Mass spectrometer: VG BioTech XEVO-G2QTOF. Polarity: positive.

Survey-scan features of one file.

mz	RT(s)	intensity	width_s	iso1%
569.239	273	1.5e2	3	-
567.228	273	1.2e2	6	-
595.386	274	1.7e2	1	-
593.307	274	1.4e2	3	-
184.986	274	2.0e2	10	-
167.076	274	1.2e2	4	-
167.071	274	1.7e2	5	-
592.300	275	3.6e2	4	-
583.221	275	3.5e2	3	-
202.951	275	1.8e2	7	-
574.288	275	2.4e2	4	-
163.040	275	1.9e2	4	-
197.156	275	1.3e2	6	-
405.128	275	1.2e2	1	-
182.989	275	1.8e2	5	-
610.316	277	1.7e2	5	-
308.090	277	1.3e2	5	-
611.286	277	1.4e2	5	-
157.999	277	1.2e2	6	-
102.033	278	1.4e2	4	-
111.520	278	1.2e2	4	-
576.297	278	3.7e2	3	-
182.984	278	1.6e2	4	-
173.155	279	1.6e2	2	-
119.085	279	2.8e2	3	-
128.948	279	2.3e2	5	-
237.149	279	1.4e2	5	-
609.314	280	1.6e2	2	-
795.335	280	1.3e2	2	-
163.036	280	1.3e2	3	-
505.198	280	2.4e2	1	-
594.305	280	2.4e2	2	-
102.035	280	1.8e2	1	-
398.181	280	1.6e2	2	-
112.015	280	2.0e2	3	-
171.102	280	1.6e2	3	-
188.956	280	1.8e2	1	-
190.961	280	1.7e2	1	-
199.990	280	1.2e2	2	-
186.951	280	2.9e2	1	-
171.995	280	1.7e2	2	-
154.994	280	1.5e2	2	-
253.147	281	2.0e2	1	-
128.950	281	3.0e2	13	-
253.139	281	2.4e2	2	-
163.039	281	1.9e2	2	-
435.658	281	1.7e2	1	-
207.065	281	1.6e2	1	-
199.986	281	1.6e2	1	-
155.103	281	1.3e2	2	-
147.117	281	1.3e2	1	-
125.095	281	3.5e2	2	-
327.231	281	1.8e2	2	-
111.520	281	1.5e2	2	-
128.954	282	1.5e2	2	-
345.238	282	1.5e2	1	-
223.133	282	1.4e2	2	-
834.253	282	1.2e2	1	-
209.157	282	2.1e2	1	-
780.374	282	1.7e2	3	-
851.292	282	1.2e2	2	-
551.221	282	3.7e2	3	-
533.225	282	3.4e2	1	39
193.120	282	1.3e2	2	-
191.143	282	2.4e2	1	-
453.263	282	2.2e2	3	-
143.068	282	1.5e2	3	-
183.138	282	1.5e2	2	-
211.132	282	2.2e2	1	-
592.296	282	1.8e2	1	-
457.200	282	1.6e2	4	-
441.296	283	2.0e2	2	-
275.097	283	1.6e2	1	-
316.211	283	1.6e2	4	-
128.947	283	1.5e2	1	-
426.146	283	1.5e2	3	-
109.101	283	1.5e2	2	-
835.297	283	1.4e2	1	-
569.243	283	2.0e2	1	-
409.158	283	1.5e2	1	-
149.930	283	1.5e2	4	-
435.260	283	1.3e2	2	-
202.951	283	1.3e2	3	-
737.320	283	3.5e2	1	-
407.258	283	3.5e2	1	-
171.994	283	2.2e2	1	-
143.073	283	1.7e2	2	-
181.125	283	1.4e2	2	-
163.037	283	2.1e2	1	-
165.125	283	1.9e2	1	-
574.278	283	1.7e2	2	-
738.354	283	1.3e2	1	-
834.268	283	1.2e2	3	-
407.269	283	2.0e2	1	-
182.983	283	1.9e2	3	-
102.031	283	1.6e2	1	-
133.101	284	2.8e2	3	-
608.301	284	2.6e2	1	-
183.134	284	1.6e2	3	-
192.151	284	1.7e2	2	-
113.964	284	1.6e2	3	-
253.145	284	1.6e2	4	-
502.260	284	1.5e2	2	-
130.962	284	1.2e2	1	-
128.950	284	2.9e2	2	-
421.178	284	2.7e2	2	-
123.115	284	1.6e2	3	-
209.152	285	4.0e2	2	-
421.191	285	1.9e2	2	-
440.207	285	1.6e2	1	-
163.039	285	1.5e2	2	-
421.197	285	1.3e2	3	-
149.132	285	1.2e2	2	-
141.090	285	2.2e2	5	-
199.986	285	1.5e2	3	-
609.289	286	2.8e2	4	-
533.239	286	1.5e2	1	-
184.984	286	1.2e2	1	-
213.148	286	1.2e2	2	-
610.292	286	3.6e2	3	-
155.107	286	1.7e2	4	-
422.193	286	1.3e2	2	-
427.159	286	2.8e2	1	-
592.298	286	1.5e2	3	-
681.312	286	3.1e2	2	-
209.155	286	2.8e2	4	-
143.107	286	2.0e2	2	-
102.035	286	1.5e2	1	-
147.932	286	1.4e2	4	-
435.247	286	1.4e2	2	-
237.149	287	2.6e2	5	-
151.078	287	2.1e2	4	-
724.366	287	2.0e2	2	-
835.306	287	1.9e2	2	-
611.287	287	1.2e2	2	-
569.232	288	3.5e2	6	-
487.266	288	1.4e2	3	-
90.508	288	1.7e2	3	-
625.279	288	1.7e2	1	-
123.082	288	1.6e2	4	-
441.299	289	2.2e2	3	-
570.254	289	1.7e2	2	-
489.281	289	2.4e2	3	-
181.123	289	2.0e2	2	-
141.983	289	1.3e2	5	-
453.267	289	4.1e2	3	-
721.337	289	3.7e2	3	-
606.255	289	3.1e2	2	-
141.093	289	2.7e2	1	-
125.094	289	2.4e2	5	-
111.521	289	1.5e2	4	-
345.244	289	2.3e2	1	-
207.163	289	1.9e2	1	-
423.289	290	2.4e2	2	-
139.112	290	1.3e2	2	-
197.118	290	1.7e2	5	-
327.239	290	1.6e2	3	-
130.962	290	2.9e2	1	-
834.260	290	2.1e2	1	-
153.123	290	1.4e2	3	-
299.162	290	1.4e2	2	-
624.265	290	1.2e2	3	-
439.194	290	2.9e2	5	-
459.309	290	1.7e2	7	-
141.088	290	1.6e2	5	-
495.157	291	2.0e2	3	-
441.306	291	1.8e2	5	-
453.265	291	1.7e2	1	-
171.147	291	1.4e2	3	-
199.983	291	1.4e2	1	-
457.209	291	3.6e2	3	-
245.113	291	2.8e2	2	-
441.292	291	2.6e2	2	-
151.074	291	1.3e2	2	-
481.209	291	1.6e2	3	-
184.986	291	1.5e2	2	-
176.151	291	1.4e2	1	-
592.314	292	3.9e2	4	-
457.201	292	2.1e2	5	-
133.100	292	1.5e2	5	-
151.095	292	1.4e2	3	-
608.270	292	1.3e2	2	-
119.082	293	2.7e2	4	-
461.241	293	2.7e2	2	-
423.202	293	2.5e2	2	-
249.090	293	2.0e2	4	-
119.085	293	4.0e2	4	-
109.100	293	2.6e2	4	-
212.179	294	1.8e2	4	-
505.180	294	1.7e2	3	-
139.109	294	1.6e2	3	-
839.352	294	1.5e2	3	-
811.352	294	2.5e2	2	-
212.169	294	1.5e2	2	-
253.180	294	1.2e2	6	-
810.356	295	3.6e2	3	29
173.153	295	3.4e2	4	-
792.333	295	2.9e2	3	-
209.152	295	1.9e2	2	-
128.952	295	1.8e2	4	-
